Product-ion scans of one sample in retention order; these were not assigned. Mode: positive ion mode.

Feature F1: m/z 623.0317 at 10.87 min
125.991 50
204.973 42
245.937 55
269.936 40
287.947 53
289.942 62
290.924 35
291.939 44
331.954 105
333.947 53
351.958 68
353.955 47
373.962 40
393.969 239
395.966 38
411.980 40
413.978 139
415.970 152
455.983 191
457.982 89
475.993 216
477.990 423
478.987 43
540.006 999
541.009 129
558.015 333
623.031 927

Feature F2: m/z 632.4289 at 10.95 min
115.077 36
117.092 26
157.121 148
158.126 47
169.043 19
177.118 18
206.137 16
215.164 107
234.174 36
255.156 18
273.207 45
295.184 34
298.107 26
331.207 19
331.247 22
353.230 32
371.244 59
429.276 35
469.312 17
564.371 26
603.425 22
629.559 21
630.550 17
632.430 999

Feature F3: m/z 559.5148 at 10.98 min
129.056 28
132.107 22
173.076 29
208.063 25
220.117 22
227.063 34
231.080 21
291.047 28
426.222 21
501.391 21
523.398 21
559.520 999

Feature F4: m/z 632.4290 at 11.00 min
99.082 8
115.078 7
117.089 8
157.122 111
158.124 9
177.118 9
215.164 42
235.163 11
255.158 12
273.205 12
295.185 23
313.199 13
353.233 7
371.244 19
411.277 12
429.280 31
430.286 11
487.328 19
527.359 8
545.373 9
585.395 8
586.413 8
603.410 8
629.562 8
632.429 999

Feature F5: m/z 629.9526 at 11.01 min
115.074 74
117.092 82
157.121 999
158.125 118
175.132 70
177.120 113
197.112 70
206.137 120
215.163 598
216.170 101
233.181 91
235.159 150
264.180 82
273.205 148
291.214 71
295.187 133
331.249 91
353.229 145
371.241 321
372.241 78
389.250 100
429.280 289
430.290 75
487.329 140
505.329 71
545.371 105
585.399 76
621.418 86

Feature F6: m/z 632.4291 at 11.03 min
99.082 7
115.077 13
157.121 130
158.125 14
177.119 16
206.140 24
215.163 30
233.173 8
235.158 8
255.154 19
273.201 7
281.139 7
295.196 13
313.206 8
353.229 11
371.241 30
389.248 8
411.269 8
429.283 39
469.310 7
487.316 14
505.335 7
545.367 7
585.396 13
603.411 11
621.418 17
629.513 9
632.429 999

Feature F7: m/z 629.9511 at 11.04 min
99.079 114
115.076 146
117.091 70
157.121 999
158.126 149
215.164 241
233.175 84
235.163 57
255.157 77
273.206 203
291.224 56
295.190 75
296.191 80
331.249 100
353.229 82
371.231 144
372.241 91
389.244 48
411.273 124
429.284 149
447.292 83
487.323 62
488.338 52
505.328 50
527.353 52
545.363 58
546.393 54
585.384 88

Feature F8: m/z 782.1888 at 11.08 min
167.057 101
223.064 390
224.067 251
225.056 146
239.092 84
285.003 192
287.012 174
299.060 218
300.061 260
301.059 192
303.018 168
325.113 87
341.023 111
355.069 412
356.067 406
357.071 578
358.072 184
359.027 288
359.061 100
360.022 107
361.024 573
362.027 230
372.095 91
375.078 82
432.089 87
551.337 175
780.375 112
782.187 999

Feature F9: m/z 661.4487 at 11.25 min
136.061 44
157.123 194
159.136 60
175.130 49
206.139 61
215.163 129
233.179 59
235.162 56
283.085 55
293.176 48
321.147 47
371.245 60
374.982 49
381.135 46
390.268 54
396.945 45
429.278 71
430.282 53
469.317 65
495.243 65
545.369 64
551.324 49
552.358 63
563.390 54
585.403 81
659.526 60
659.578 49
661.452 999

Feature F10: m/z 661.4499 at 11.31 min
99.083 22
115.075 31
157.121 201
158.126 51
177.124 16
180.102 12
191.154 11
206.138 51
211.109 12
215.165 61
216.166 32
254.138 12
255.156 15
273.209 17
353.230 14
371.240 23
429.280 37
487.329 16
495.256 12
528.356 13
545.364 13
551.325 15
621.410 14
641.426 14
659.414 16
659.515 17
661.451 999

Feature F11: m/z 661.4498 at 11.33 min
99.085 13
115.075 18
117.091 13
123.118 16
157.123 191
158.129 18
177.116 21
197.120 14
206.140 46
215.165 62
216.164 16
273.207 18
353.231 32
371.241 34
411.268 18
429.282 23
430.287 14
447.287 16
487.324 13
489.350 16
495.269 17
585.384 14
659.502 13
661.450 999

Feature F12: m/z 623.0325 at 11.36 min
207.981 42
246.919 46
267.944 44
269.936 64
287.949 109
289.950 50
291.938 51
331.953 106
333.953 79
349.968 49
351.961 90
353.953 70
391.978 44
393.969 277
394.978 59
395.967 81
413.974 184
415.973 135
455.984 207
456.987 43
475.995 157
477.990 329
540.006 717
541.002 93
542.007 48
558.018 312
559.016 44
623.030 999

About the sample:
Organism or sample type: Cutibacterium acnes
Acquired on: maXis
Study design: Monocultures and cocultures of the skin bacteria Cutibacterium acnes and Staphylococcus aureus were grown anaerobically in BHI medium with XAD16 resin. The study asks how coculture changes the secreted metabolite profile compared with monocultures and medium controls.
Preparation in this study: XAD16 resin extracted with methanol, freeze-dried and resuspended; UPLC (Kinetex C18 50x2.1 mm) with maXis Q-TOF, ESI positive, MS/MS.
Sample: extract: methanol-water (4:1); medium: BHI with XAD16; method: C18 reversed phase, maXis Q-TOF, ESI positive; strain: KPA171202; treatment: monoculture; setting: anaerobic; material: culture XAD16 extract
Project: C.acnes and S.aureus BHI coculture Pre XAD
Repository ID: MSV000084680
